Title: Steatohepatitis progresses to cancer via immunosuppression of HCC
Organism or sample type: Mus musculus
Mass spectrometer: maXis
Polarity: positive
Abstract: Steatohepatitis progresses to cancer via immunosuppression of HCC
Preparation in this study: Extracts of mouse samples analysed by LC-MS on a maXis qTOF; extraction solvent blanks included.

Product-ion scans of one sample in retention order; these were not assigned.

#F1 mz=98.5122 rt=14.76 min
87.0041 (rel. int. 1.000)
96.0102 (rel. int. 0.600)
97.0106 (rel. int. 0.222)
88.0048 (rel. int. 0.190)
77.9989 (rel. int. 0.102)
90.9518 (rel. int. 0.053)
86.0071 (rel. int. 0.042)

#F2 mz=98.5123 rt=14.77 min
87.0045 (rel. int. 1.000)
96.0107 (rel. int. 0.531)
78.0003 (rel. int. 0.155)
88.0049 (rel. int. 0.144)
95.0125 (rel. int. 0.115)
86.0063 (rel. int. 0.106)
97.0096 (rel. int. 0.091)
90.9496 (rel. int. 0.082)
90.0054 (rel. int. 0.046)
87.1083 (rel. int. 0.040)

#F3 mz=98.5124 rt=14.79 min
87.0047 (rel. int. 1.000)
96.0094 (rel. int. 0.607)
97.0117 (rel. int. 0.097)
78.0001 (rel. int. 0.073)
86.0067 (rel. int. 0.070)
88.0057 (rel. int. 0.070)
95.0140 (rel. int. 0.046)
89.0049 (rel. int. 0.040)

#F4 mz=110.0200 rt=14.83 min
87.0045 (rel. int. 1.000)
96.0096 (rel. int. 0.485)
99.0132 (rel. int. 0.440)
77.9997 (rel. int. 0.131)
98.0145 (rel. int. 0.072)
97.0101 (rel. int. 0.063)
99.9470 (rel. int. 0.058)
86.0077 (rel. int. 0.053)
95.0126 (rel. int. 0.047)
88.0058 (rel. int. 0.038)
106.0160 (rel. int. 0.037)
105.0149 (rel. int. 0.036)

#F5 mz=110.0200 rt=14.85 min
87.0048 (rel. int. 1.000)
96.0098 (rel. int. 0.469)
99.0135 (rel. int. 0.324)
78.0000 (rel. int. 0.186)
99.9474 (rel. int. 0.052)
98.0144 (rel. int. 0.046)
105.0151 (rel. int. 0.040)
86.0072 (rel. int. 0.039)
88.0060 (rel. int. 0.037)
110.0197 (rel. int. 0.037)
90.9479 (rel. int. 0.035)
97.0090 (rel. int. 0.031)

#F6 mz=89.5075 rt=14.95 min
87.0047 (rel. int. 1.000)
77.9998 (rel. int. 0.147)
86.0072 (rel. int. 0.075)

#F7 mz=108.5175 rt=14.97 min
87.0050 (rel. int. 1.000)
96.0101 (rel. int. 0.407)
78.0003 (rel. int. 0.142)
86.0071 (rel. int. 0.137)
99.9482 (rel. int. 0.132)
90.9482 (rel. int. 0.057)
97.0099 (rel. int. 0.051)
95.0130 (rel. int. 0.046)
88.0043 (rel. int. 0.035)

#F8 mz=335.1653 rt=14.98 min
335.1652 (rel. int. 1.000)
263.9026 (rel. int. 0.458)
310.9088 (rel. int. 0.397)
281.9187 (rel. int. 0.340)
150.9697 (rel. int. 0.294)
282.9122 (rel. int. 0.267)
333.2826 (rel. int. 0.256)
309.9120 (rel. int. 0.237)
165.9754 (rel. int. 0.218)
333.1447 (rel. int. 0.206)
159.8474 (rel. int. 0.198)
180.8885 (rel. int. 0.195)
164.9973 (rel. int. 0.187)
222.9081 (rel. int. 0.183)
240.9087 (rel. int. 0.160)
292.8971 (rel. int. 0.160)
322.8277 (rel. int. 0.160)
302.8794 (rel. int. 0.156)

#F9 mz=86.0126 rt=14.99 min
86.0097 (rel. int. 1.000)
77.9998 (rel. int. 0.377)
81.9415 (rel. int. 0.302)
76.9999 (rel. int. 0.274)
78.9989 (rel. int. 0.170)

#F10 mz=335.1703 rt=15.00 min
335.1665 (rel. int. 1.000)
309.9024 (rel. int. 0.473)
281.9092 (rel. int. 0.309)
333.1459 (rel. int. 0.211)
310.9137 (rel. int. 0.190)
198.8969 (rel. int. 0.179)
172.8638 (rel. int. 0.153)
272.9012 (rel. int. 0.148)
286.8740 (rel. int. 0.146)
180.8875 (rel. int. 0.137)
267.9001 (rel. int. 0.118)
263.9092 (rel. int. 0.114)
282.9113 (rel. int. 0.114)
302.8869 (rel. int. 0.114)
300.9350 (rel. int. 0.107)
226.8792 (rel. int. 0.104)
291.8622 (rel. int. 0.100)
203.9697 (rel. int. 0.086)

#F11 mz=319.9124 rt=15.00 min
267.8934 (rel. int. 1.000)
295.8895 (rel. int. 0.826)
180.8852 (rel. int. 0.373)
249.8870 (rel. int. 0.330)
274.8500 (rel. int. 0.254)
290.9168 (rel. int. 0.232)
190.8694 (rel. int. 0.225)
278.8892 (rel. int. 0.225)
277.8764 (rel. int. 0.214)
204.8666 (rel. int. 0.203)
296.8930 (rel. int. 0.196)
276.9011 (rel. int. 0.188)
254.8395 (rel. int. 0.185)
223.1031 (rel. int. 0.170)
235.0615 (rel. int. 0.156)
253.8759 (rel. int. 0.156)
315.9012 (rel. int. 0.145)
105.0352 (rel. int. 0.141)

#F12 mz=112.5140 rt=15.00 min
90.9483 (rel. int. 1.000)
97.0099 (rel. int. 0.759)
87.0050 (rel. int. 0.713)
99.0129 (rel. int. 0.600)
88.0053 (rel. int. 0.419)
100.9440 (rel. int. 0.386)
106.0156 (rel. int. 0.318)
96.0110 (rel. int. 0.225)
98.0077 (rel. int. 0.209)
77.9999 (rel. int. 0.134)
108.9585 (rel. int. 0.114)
79.0005 (rel. int. 0.109)
89.0028 (rel. int. 0.105)
88.9544 (rel. int. 0.088)
107.0134 (rel. int. 0.082)
98.9494 (rel. int. 0.081)
109.0190 (rel. int. 0.077)
100.0149 (rel. int. 0.069)

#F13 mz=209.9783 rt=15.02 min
84.9595 (rel. int. 1.000)
125.9838 (rel. int. 0.487)
207.9924 (rel. int. 0.315)
143.9926 (rel. int. 0.241)
130.9573 (rel. int. 0.237)
173.9593 (rel. int. 0.216)
184.9811 (rel. int. 0.181)
187.9717 (rel. int. 0.177)
189.0828 (rel. int. 0.151)
189.9879 (rel. int. 0.151)
189.9574 (rel. int. 0.142)
108.9510 (rel. int. 0.134)
185.9150 (rel. int. 0.129)
186.9974 (rel. int. 0.129)
156.9325 (rel. int. 0.125)
208.0758 (rel. int. 0.125)
196.8706 (rel. int. 0.116)
116.9674 (rel. int. 0.112)
